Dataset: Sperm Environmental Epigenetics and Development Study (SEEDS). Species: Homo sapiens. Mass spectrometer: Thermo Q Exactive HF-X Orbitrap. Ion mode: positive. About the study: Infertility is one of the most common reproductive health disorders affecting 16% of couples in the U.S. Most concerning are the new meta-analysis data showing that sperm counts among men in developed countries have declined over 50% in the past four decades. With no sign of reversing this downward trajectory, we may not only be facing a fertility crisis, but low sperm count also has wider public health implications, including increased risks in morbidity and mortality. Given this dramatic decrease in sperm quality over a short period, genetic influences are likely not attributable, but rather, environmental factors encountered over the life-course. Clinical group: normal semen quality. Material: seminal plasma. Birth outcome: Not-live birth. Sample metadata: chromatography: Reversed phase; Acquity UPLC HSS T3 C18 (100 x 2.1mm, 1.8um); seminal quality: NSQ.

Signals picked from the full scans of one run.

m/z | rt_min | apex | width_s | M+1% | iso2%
391.1791 | 10.65 | 1.1e7 | 6 | 22 | -
737.3848 | 10.65 | 9.2e6 | 6 | - | -
257.1535 | 10.65 | 9.0e6 | 6 | - | -
275.1641 | 10.65 | 4.9e6 | 6 | - | -
271.2055 | 10.65 | 4.9e6 | 6 | - | -
353.2321 | 10.65 | 4.8e6 | 16 | 22 | -
423.2053 | 10.65 | 4.6e6 | 6 | - | -
289.2161 | 10.65 | 4.6e6 | 6 | - | -
389.1410 | 10.65 | 4.5e6 | 6 | - | -
420.1593 | 10.65 | 4.3e6 | 6 | - | -
397.1961 | 10.65 | 2.5e6 | 6 | - | -
409.1519 | 10.65 | 2.5e6 | 6 | - | -
281.1899 | 10.65 | 2.4e6 | 6 | - | -
437.1847 | 10.65 | 2.4e6 | 4 | - | -
93.8018 | 10.65 | 2.3e6 | 6 | - | -
201.1274 | 10.65 | 2.0e6 | 6 | - | -
349.2372 | 10.65 | 1.6e6 | 6 | - | -
159.1169 | 10.65 | 1.3e6 | 6 | - | -
117.0700 | 10.65 | 1.2e6 | 9 | - | -
498.2853 | 10.69 | 2.7e6 | 6 | - | -
419.2403 | 10.72 | 9.5e6 | 9 | - | -
343.2266 | 10.72 | 4.1e6 | 5 | 23 | -
379.2477 | 10.72 | 2.7e6 | 5 | - | -
225.1097 | 10.72 | 2.2e6 | 6 | - | -
325.2160 | 10.72 | 1.9e6 | 7 | - | -
367.2478 | 10.77 | 8.4e6 | 6 | - | -
423.2053 | 10.77 | 5.4e6 | 6 | 24 | -
263.2005 | 10.77 | 1.3e6 | 5 | - | -
277.1409 | 10.77 | 9.0e5 | 4 | - | -
441.1783 | 10.77 | 8.7e5 | 11 | - | -
349.2371 | 10.79 | 5.6e6 | 7 | 21 | -
149.0100 | 10.79 | 1.4e6 | 10 | - | -
367.2090 | 10.79 | 1.2e6 | 8 | - | -
97.1013 | 10.79 | 8.5e5 | 43 | - | -
386.1993 | 10.82 | 1.2e7 | 6 | - | -
407.1515 | 10.82 | 1.0e7 | 6 | - | -
275.1640 | 10.82 | 1.0e7 | 6 | - | -
397.1960 | 10.82 | 9.5e6 | 6 | - | -
271.2054 | 10.82 | 9.4e6 | 6 | - | -
257.1534 | 10.82 | 8.7e6 | 6 | - | -
289.2160 | 10.82 | 7.2e6 | 6 | - | -
281.1898 | 10.82 | 6.6e6 | 4 | - | -
331.2265 | 10.82 | 6.2e6 | 9 | - | -
409.1517 | 10.82 | 5.3e6 | 6 | - | -
93.8018 | 10.82 | 4.5e6 | 4 | - | -
91.0543 | 10.82 | 3.5e6 | 6 | - | -
420.1593 | 10.82 | 3.3e6 | 9 | - | -
361.2371 | 10.82 | 3.1e6 | 6 | - | -
498.2850 | 10.82 | 2.7e6 | 6 | - | -
406.1437 | 10.82 | 2.7e6 | 7 | - | -
93.8027 | 10.82 | 2.5e6 | 7 | - | -
388.1329 | 10.82 | 2.5e6 | 7 | - | -
411.1473 | 10.82 | 2.5e6 | 7 | - | -
129.0699 | 10.82 | 2.4e6 | 7 | - | -
107.0492 | 10.82 | 2.3e6 | 6 | - | -
201.1274 | 10.82 | 2.2e6 | 9 | - | -
143.0856 | 10.82 | 2.2e6 | 7 | - | -
105.0699 | 10.82 | 2.2e6 | 6 | - | -
145.1012 | 10.82 | 2.1e6 | 6 | - | -
107.0856 | 10.82 | 2.1e6 | 6 | - | -
131.0856 | 10.82 | 2.0e6 | 9 | - | -
229.1586 | 10.82 | 2.0e6 | 7 | - | -
171.1168 | 10.82 | 1.9e6 | 4 | - | -
117.0699 | 10.82 | 1.7e6 | 9 | - | -
145.0648 | 10.82 | 1.7e6 | 7 | - | -
128.0621 | 10.82 | 1.7e6 | 9 | - | -
147.0805 | 10.82 | 1.6e6 | 7 | - | -
438.1698 | 10.82 | 1.6e6 | 11 | - | -
389.1414 | 10.82 | 1.5e6 | 4 | - | -
159.1169 | 10.82 | 1.5e6 | 6 | - | -
187.1117 | 10.82 | 1.4e6 | 4 | - | -
115.0543 | 10.82 | 1.4e6 | 6 | - | -
417.2247 | 10.82 | 1.4e6 | 12 | - | -
133.0649 | 10.82 | 1.3e6 | 4 | - | -
199.1117 | 10.82 | 1.3e6 | 4 | - | -
141.0699 | 10.82 | 1.2e6 | 7 | - | -
448.3057 | 10.82 | 1.2e6 | 18 | - | -
159.0805 | 10.82 | 1.2e6 | 7 | - | -
163.1118 | 10.82 | 1.1e6 | 11 | - | -
94.0413 | 10.82 | 1.1e6 | 6 | - | -
157.1013 | 10.82 | 1.1e6 | 6 | - | -
259.1691 | 10.82 | 1.0e6 | 4 | - | -
205.1223 | 10.82 | 1.0e6 | 4 | - | -
359.2216 | 10.82 | 9.8e5 | 7 | - | -
173.0961 | 10.82 | 9.8e5 | 4 | - | -
219.1380 | 10.82 | 9.6e5 | 8 | - | -
155.0856 | 10.82 | 9.0e5 | 4 | - | -
119.0857 | 10.82 | 8.9e5 | 15 | - | -
109.0649 | 10.82 | 8.3e5 | 8 | - | -
341.2108 | 10.82 | 8.2e5 | 6 | - | -
147.1169 | 10.82 | 7.9e5 | 9 | - | -
466.3165 | 10.82 | 7.6e5 | 14 | - | -
217.1224 | 10.82 | 7.6e5 | 12 | - | -
133.1013 | 10.82 | 7.3e5 | 10 | - | -
437.1847 | 10.82 | 6.5e5 | 6 | - | -
221.1148 | 10.84 | 1.5e6 | 6 | - | -
446.2901 | 10.87 | 4.3e6 | 11 | 29 | -
405.2248 | 10.89 | 4.3e6 | 6 | - | -
365.2323 | 10.89 | 1.5e6 | 8 | - | -
237.1097 | 10.89 | 8.1e5 | 6 | - | -
407.2405 | 10.92 | 1.0e7 | 6 | - | -
262.2377 | 10.92 | 2.4e6 | 5 | - | -
209.1513 | 10.92 | 1.1e6 | 8 | - | -
223.1304 | 10.92 | 8.8e5 | 15 | - | -
500.3011 | 10.92 | 7.6e5 | 6 | - | -
361.2372 | 10.94 | 2.0e7 | 5 | 22 | -
343.2267 | 10.94 | 1.5e7 | 9 | 23 | -
379.2478 | 10.94 | 1.2e7 | 5 | 24 | -
241.1410 | 10.94 | 9.1e6 | 8 | 10 | -
325.2161 | 10.94 | 6.7e6 | 5 | - | -
435.2056 | 10.94 | 6.2e6 | 5 | - | -
209.1149 | 10.94 | 4.5e6 | 8 | - | -
187.1330 | 10.94 | 3.2e6 | 8 | - | -
109.1013 | 10.94 | 2.2e6 | 9 | - | -
492.3323 | 10.94 | 7.0e5 | 6 | - | -
367.2090 | 10.97 | 9.9e5 | 8 | - | -
375.2141 | 10.99 | 1.4e7 | 8 | - | -
268.1882 | 10.99 | 2.4e6 | 5 | - | -
163.0754 | 10.99 | 2.0e6 | 8 | - | -
173.0289 | 11.02 | 1.7e7 | 39 | - | -
99.0805 | 11.02 | 1.4e7 | 242 | - | -
168.9804 | 11.02 | 1.3e7 | 68 | - | -
132.9584 | 11.02 | 1.2e7 | 12 | 2 | -
182.0236 | 11.02 | 1.2e7 | 81 | - | -
134.9965 | 11.02 | 8.5e6 | 20 | - | -
161.9814 | 11.02 | 1.7e6 | 447 | - | -
480.2745 | 11.05 | 2.0e6 | 8 | 30 | -
421.2559 | 11.07 | 7.6e6 | 6 | 25 | -
345.2422 | 11.07 | 5.5e6 | 5 | - | -
381.2633 | 11.07 | 3.0e6 | 6 | - | -
179.1043 | 11.07 | 2.9e6 | 6 | - | -
363.2528 | 11.07 | 2.4e6 | 6 | - | -
327.2316 | 11.07 | 2.2e6 | 6 | - | -
437.2210 | 11.07 | 1.7e6 | 5 | - | -
194.0076 | 11.07 | 1.6e6 | 245 | - | -
157.1224 | 11.07 | 1.4e6 | 8 | - | -
241.9539 | 11.07 | 8.5e5 | 144 | - | -
163.1118 | 11.10 | 3.7e6 | 9 | - | -
239.1277 | 11.10 | 7.8e5 | 11 | - | -
261.1096 | 11.12 | 1.5e7 | 6 | 13 | -
84.9597 | 11.12 | 8.7e6 | 82 | - | -
197.1149 | 11.12 | 3.0e6 | 8 | - | -
482.2903 | 11.12 | 8.3e5 | 6 | - | -
118.9791 | 11.15 | 2.0e7 | 8 | 2 | 82
132.9583 | 11.15 | 1.2e7 | 8 | - | -
237.1461 | 11.15 | 6.1e6 | 5 | - | -
245.9852 | 11.15 | 1.6e6 | 189 | - | -
197.0063 | 11.15 | 1.2e6 | 197 | - | -
151.0053 | 11.18 | 2.0e7 | 31 | - | -
134.1176 | 11.18 | 1.6e7 | 28 | - | -
168.9804 | 11.18 | 1.3e7 | 13 | - | -
181.0384 | 11.18 | 9.2e6 | 56 | - | -
127.0347 | 11.18 | 6.2e6 | 278 | - | -
155.0296 | 11.18 | 5.0e6 | 296 | - | -
245.0785 | 11.18 | 3.7e6 | 5 | - | -
223.0959 | 11.18 | 8.0e5 | 8 | - | -
219.0276 | 11.18 | 7.4e5 | 207 | - | -
139.0548 | 11.20 | 2.4e6 | 232 | - | -
169.1207 | 11.20 | 6.2e5 | 9 | - | -
209.1536 | 11.26 | 1.5e6 | 5 | - | -
251.1252 | 11.28 | 7.0e5 | 8 | - | -
213.1461 | 11.31 | 6.0e6 | 6 | - | -
351.2144 | 11.31 | 4.0e6 | 6 | - | -
275.2005 | 11.31 | 1.9e6 | 6 | - | -
239.1252 | 11.31 | 1.6e6 | 6 | - | -
293.2110 | 11.31 | 1.4e6 | 6 | - | -
399.2141 | 11.34 | 6.8e6 | 11 | 24 | -
359.2215 | 11.34 | 4.4e6 | 11 | 24 | -
341.2109 | 11.34 | 2.8e6 | 6 | - | -
116.9841 | 11.34 | 1.3e6 | 28 | - | -
221.1511 | 11.34 | 1.2e6 | 5 | - | -
415.1791 | 11.34 | 1.0e6 | 8 | - | -
245.0784 | 11.36 | 1.7e7 | 6 | - | -
239.1617 | 11.36 | 1.2e7 | 8 | 12 | -
149.0232 | 11.36 | 4.6e6 | 6 | - | -
177.0547 | 11.36 | 3.1e6 | 5 | - | -
163.0390 | 11.36 | 1.9e6 | 8 | - | -
223.0962 | 11.36 | 1.9e6 | 8 | - | -
181.0495 | 11.36 | 1.6e6 | 6 | - | -
217.1798 | 11.36 | 1.2e6 | 6 | - | -
349.1984 | 11.39 | 8.0e6 | 6 | - | -
291.1953 | 11.39 | 3.0e6 | 5 | - | -
309.2057 | 11.39 | 2.7e6 | 10 | - | -
164.9804 | 11.39 | 1.1e6 | 421 | - | -
134.1176 | 11.41 | 1.6e7 | 21 | - | -
421.2559 | 11.41 | 8.3e6 | 5 | - | -
227.9747 | 11.41 | 1.0e6 | 200 | - | -
436.3058 | 11.44 | 1.4e6 | 5 | - | -
388.2153 | 11.44 | 7.8e5 | 10 | - | -
403.2115 | 11.47 | 8.2e6 | 6 | 23 | -
443.2042 | 11.47 | 4.0e6 | 5 | - | -
385.2007 | 11.47 | 1.6e6 | 6 | - | -
255.1566 | 11.50 | 8.6e6 | 6 | - | -
223.1305 | 11.50 | 5.4e6 | 6 | - | -
215.1643 | 11.50 | 3.6e6 | 6 | - | -
434.2902 | 11.50 | 2.5e6 | 6 | - | -
183.1381 | 11.50 | 1.2e6 | 6 | - | -
137.1326 | 11.50 | 7.8e5 | 25 | - | -
132.9584 | 11.52 | 1.1e7 | 81 | - | -
84.9597 | 11.52 | 8.9e6 | 207 | - | -
134.9965 | 11.52 | 8.2e6 | 30 | - | -
83.0216 | 11.52 | 1.7e6 | 81 | - | -
149.0158 | 11.55 | 7.0e5 | 27 | - | -
297.1848 | 11.58 | 1.0e6 | 11 | - | -
207.1356 | 11.58 | 7.7e5 | 16 | - | -
401.2299 | 11.60 | 8.8e6 | 5 | 23 | -
361.2372 | 11.60 | 5.4e6 | 6 | 24 | -
116.9840 | 11.60 | 1.1e6 | 13 | - | -
113.0598 | 11.60 | 8.5e5 | 6 | - | -
373.1984 | 11.63 | 8.7e6 | 9 | 20 | -
257.1531 | 11.63 | 5.1e6 | 5 | - | -
351.2164 | 11.63 | 2.8e6 | 6 | - | -
405.2271 | 11.63 | 2.6e6 | 5 | - | -
315.1338 | 11.63 | 1.1e6 | 10 | - | -
145.0497 | 11.63 | 1.0e6 | 35 | - | -
281.1742 | 11.65 | 9.8e5 | 6 | - | -
263.1631 | 11.65 | 8.9e5 | 14 | - | -
389.1635 | 11.65 | 8.9e5 | 9 | - | -
401.2297 | 11.71 | 8.4e6 | 6 | - | -
343.2266 | 11.71 | 3.7e6 | 6 | 24 | -
325.2160 | 11.71 | 1.6e6 | 5 | - | -
417.1948 | 11.71 | 1.5e6 | 9 | - | -
371.1828 | 11.73 | 2.8e6 | 6 | - | -
118.9791 | 11.76 | 1.9e7 | 8 | - | -
134.9965 | 11.76 | 8.0e6 | 33 | - | -
179.1067 | 11.76 | 4.9e6 | 5 | - | -
241.1409 | 11.76 | 1.7e6 | 8 | - | -
177.0184 | 11.76 | 9.0e5 | 230 | - | -
134.1176 | 11.79 | 1.8e7 | 20 | - | -
168.9804 | 11.79 | 1.5e7 | 43 | - | -
161.0122 | 11.79 | 2.8e6 | 279 | - | -
121.0173 | 11.79 | 1.9e6 | 249 | - | -
277.1410 | 11.79 | 1.1e6 | 5 | - | -
88.9910 | 11.79 | 9.9e5 | 400 | - | -
164.9879 | 11.79 | 6.8e5 | 33 | - | -
119.9869 | 11.79 | 6.6e5 | 336 | - | -
267.1566 | 11.81 | 3.0e6 | 6 | - | -
235.1304 | 11.81 | 2.3e6 | 6 | - | -
227.1642 | 11.81 | 1.5e6 | 6 | - | -
195.1379 | 11.81 | 6.5e5 | 11 | - | -
211.1305 | 11.86 | 2.0e6 | 5 | - | -
172.1697 | 11.86 | 1.8e6 | 5 | - | -
223.1669 | 11.86 | 1.1e6 | 6 | - | -
243.1955 | 11.89 | 7.5e6 | 6 | - | -
95.0856 | 11.89 | 6.2e6 | 6 | - | -
175.1483 | 11.89 | 4.9e6 | 6 | - | -
193.1588 | 11.89 | 4.8e6 | 6 | - | -
109.1013 | 11.89 | 4.6e6 | 6 | - | -
312.1481 | 11.89 | 4.5e6 | 6 | - | -
211.1693 | 11.89 | 3.8e6 | 6 | - | -
268.1882 | 11.89 | 3.0e6 | 6 | - | -
81.0700 | 11.89 | 1.8e6 | 8 | - | -
183.1745 | 11.89 | 1.2e6 | 6 | - | -
123.1170 | 11.89 | 1.2e6 | 9 | - | -
70.9805 | 11.89 | 8.5e5 | 355 | - | -
116.9841 | 11.91 | 1.2e6 | 22 | - | -
118.9791 | 11.94 | 1.9e7 | 12 | - | -
219.1381 | 11.94 | 7.3e5 | 8 | - | -
375.2142 | 11.99 | 9.7e6 | 8 | 21 | -
355.1880 | 11.99 | 7.4e6 | 5 | 22 | -
317.2111 | 11.99 | 4.2e6 | 6 | 21 | -
335.2216 | 11.99 | 3.7e6 | 8 | 21 | -
450.3216 | 11.99 | 3.4e6 | 8 | 26 | -
299.2005 | 11.99 | 2.5e6 | 8 | - | -
315.1955 | 11.99 | 2.3e6 | 8 | - | -
333.2059 | 12.02 | 4.8e6 | 8 | 20 | -
196.0030 | 12.04 | 2.4e7 | 25 | - | -
163.9767 | 12.04 | 2.3e7 | 25 | - | -
120.9795 | 12.04 | 1.9e7 | 55 | - | -
168.9804 | 12.04 | 1.6e7 | 14 | - | -
103.9782 | 12.04 | 1.7e6 | 307 | - | -
247.1304 | 12.04 | 1.2e6 | 8 | - | -
118.9791 | 12.07 | 1.9e7 | 12 | - | -
183.0805 | 12.10 | 7.2e6 | 6 | - | -
448.3059 | 12.10 | 3.4e6 | 11 | 28 | -
274.2739 | 12.12 | 2.0e7 | 6 | - | -
337.2372 | 12.12 | 2.8e6 | 5 | - | -
134.1176 | 12.15 | 1.8e7 | 14 | - | -
377.2297 | 12.15 | 7.5e6 | 5 | - | -
319.2267 | 12.15 | 2.6e6 | 5 | - | -
355.1878 | 12.17 | 4.0e6 | 6 | - | -
239.1253 | 12.17 | 1.8e6 | 9 | - | -
253.1412 | 12.17 | 8.2e5 | 11 | - | -
118.1226 | 12.20 | 2.3e7 | 9 | - | -
245.1900 | 12.20 | 2.9e6 | 8 | - | -
91.0543 | 12.20 | 2.3e6 | 6 | - | -
273.1848 | 12.20 | 1.9e6 | 9 | - | -
291.1954 | 12.20 | 1.8e6 | 8 | - | -
237.1461 | 12.20 | 1.6e6 | 8 | - | -
131.0857 | 12.20 | 1.4e6 | 11 | - | -
105.0700 | 12.20 | 1.2e6 | 6 | - | -
151.1119 | 12.20 | 8.4e5 | 6 | - | -
193.1201 | 12.22 | 1.3e6 | 6 | - | -
235.1304 | 12.25 | 1.8e6 | 9 | - | -
427.2668 | 12.25 | 1.5e6 | 5 | - | -
223.1668 | 12.25 | 1.1e6 | 18 | - | -
195.1381 | 12.25 | 1.0e6 | 8 | - | -
173.0289 | 12.28 | 1.4e7 | 14 | - | -
482.2904 | 12.28 | 1.6e6 | 5 | - | -
260.0009 | 12.28 | 1.0e6 | 249 | - | -
196.0030 | 12.30 | 2.3e7 | 11 | - | -
151.0053 | 12.30 | 2.1e7 | 14 | - | -
134.1176 | 12.30 | 1.8e7 | 6 | - | -
168.9804 | 12.30 | 1.6e7 | 11 | - | -
255.1566 | 12.30 | 8.5e6 | 5 | - | -
134.9965 | 12.30 | 7.4e6 | 31 | - | -
333.2059 | 12.30 | 5.1e6 | 5 | - | -
149.9975 | 12.30 | 5.1e6 | 306 | - | -
263.0561 | 12.30 | 3.9e6 | 29 | - | -
193.0385 | 12.30 | 2.0e6 | 265 | - | -
171.1380 | 12.30 | 1.1e6 | 11 | - | -
194.1177 | 12.30 | 9.6e5 | 8 | - | -
145.0497 | 12.30 | 9.2e5 | 104 | - | -
290.2688 | 12.33 | 2.1e7 | 5 | - | -
391.2090 | 12.33 | 7.3e6 | 5 | - | -
167.0228 | 12.33 | 2.9e6 | 280 | - | -
315.1953 | 12.33 | 2.0e6 | 6 | - | -
351.2162 | 12.33 | 1.7e6 | 6 | - | -
116.9840 | 12.33 | 1.4e6 | 19 | - | -
223.1304 | 12.33 | 1.3e6 | 6 | - | -
147.1201 | 12.33 | 7.9e5 | 65 | - | -
297.1848 | 12.33 | 6.6e5 | 9 | - | -
335.2215 | 12.36 | 1.2e7 | 4 | 22 | -
353.2320 | 12.36 | 5.9e6 | 4 | - | -
317.2111 | 12.36 | 4.3e6 | 6 | - | -
98.9842 | 12.38 | 1.7e7 | 7 | - | -
327.0080 | 12.38 | 1.3e7 | 7 | 8 | 92
352.9840 | 12.38 | 9.5e6 | 7 | 9 | -
357.2035 | 12.38 | 2.7e6 | 6 | - | -
131.0106 | 12.38 | 2.6e6 | 7 | - | -
482.2573 | 12.38 | 2.3e6 | 6 | - | -
252.9971 | 12.38 | 1.5e6 | 6 | - | -
355.1878 | 12.40 | 4.1e6 | 6 | - | -
91.0543 | 12.40 | 2.6e6 | 6 | - | -
105.0700 | 12.40 | 1.1e6 | 6 | - | -
335.1825 | 12.40 | 8.0e5 | 10 | - | -
119.0857 | 12.40 | 7.9e5 | 4 | - | -
94.0414 | 12.40 | 7.2e5 | 7 | - | -
93.0700 | 12.40 | 6.3e5 | 9 | - | -
163.9767 | 12.45 | 2.2e7 | 31 | - | -
263.1253 | 12.45 | 5.3e6 | 5 | - | -
181.1224 | 12.45 | 3.1e6 | 5 | - | -
230.2479 | 12.48 | 1.0e6 | 6 | - | -
299.1828 | 12.50 | 2.7e6 | 5 | - | -
271.1878 | 12.53 | 1.3e6 | 9 | - | -
295.2267 | 12.58 | 5.3e6 | 10 | - | -
333.1671 | 12.58 | 2.8e6 | 10 | - | -
219.1380 | 12.58 | 1.6e6 | 6 | - | -
237.1461 | 12.61 | 9.3e6 | 6 | - | -
215.1642 | 12.61 | 1.3e6 | 5 | - | -
127.1119 | 12.61 | 1.1e6 | 8 | - | -
223.1667 | 12.61 | 9.3e5 | 11 | - | -
277.0717 | 12.61 | 8.5e5 | 40 | - | -
309.2034 | 12.61 | 8.2e5 | 10 | - | -
151.0053 | 12.64 | 2.2e7 | 16 | - | -
244.2634 | 12.64 | 5.4e6 | 6 | - | -
353.2296 | 12.66 | 1.7e7 | 6 | 18 | -
331.2477 | 12.66 | 3.0e6 | 6 | - | -
144.9810 | 12.66 | 2.5e6 | 308 | - | -
313.2371 | 12.66 | 1.8e6 | 6 | - | -
180.0284 | 12.66 | 9.3e5 | 340 | - | -
164.9875 | 12.66 | 6.6e5 | 20 | - | -
249.1460 | 12.69 | 3.0e6 | 6 | - | -
227.1634 | 12.69 | 9.6e5 | 8 | - | -
167.0703 | 12.72 | 1.1e7 | 5 | - | -
132.9583 | 12.72 | 1.1e7 | 6 | - | -
249.1824 | 12.72 | 6.1e6 | 9 | - | -
149.0598 | 12.72 | 2.9e6 | 5 | - | -
253.1409 | 12.72 | 2.6e6 | 6 | - | -
227.2005 | 12.72 | 1.7e6 | 9 | - | -
95.0492 | 12.72 | 1.2e6 | 5 | - | -
116.9840 | 12.72 | 1.1e6 | 16 | - | -
120.9795 | 12.74 | 2.3e7 | 36 | - | -
196.0030 | 12.74 | 2.2e7 | 33 | - | -
118.9791 | 12.74 | 2.1e7 | 45 | - | -
141.0910 | 12.74 | 1.6e7 | 6 | - | -
173.0289 | 12.74 | 1.3e7 | 96 | - | -
255.1565 | 12.74 | 1.6e6 | 9 | - | -
143.1068 | 12.74 | 1.0e6 | 8 | - | -
134.1176 | 12.77 | 1.9e7 | 33 | - | -
163.9876 | 12.77 | 1.3e7 | 128 | - | -
317.1722 | 12.77 | 1.1e7 | 6 | 19 | -
151.0054 | 12.79 | 2.2e7 | 12 | - | -
209.1537 | 12.79 | 2.4e6 | 6 | - | -
231.1355 | 12.79 | 6.4e5 | 6 | - | -
182.0237 | 12.82 | 1.4e7 | 110 | - | -
149.0157 | 12.82 | 8.3e5 | 47 | - | -
244.2636 | 12.84 | 5.1e6 | 6 | - | -
335.2216 | 12.84 | 2.7e6 | 6 | - | -
430.2954 | 12.87 | 6.3e5 | 14 | - | -
99.0805 | 12.90 | 1.5e7 | 110 | - | -
267.1566 | 12.90 | 1.3e6 | 11 | - | -
188.9824 | 12.90 | 7.6e5 | 47 | - | -
168.9804 | 12.92 | 1.9e7 | 36 | - | -
299.2005 | 12.92 | 1.7e7 | 6 | 20 | -
215.1431 | 12.92 | 3.5e6 | 11 | - | -
373.1686 | 12.92 | 2.4e6 | 8 | - | -
281.1900 | 12.92 | 1.7e6 | 8 | - | -
209.1537 | 12.92 | 6.6e5 | 6 | - | -
201.0435 | 12.95 | 4.9e6 | 256 | - | -
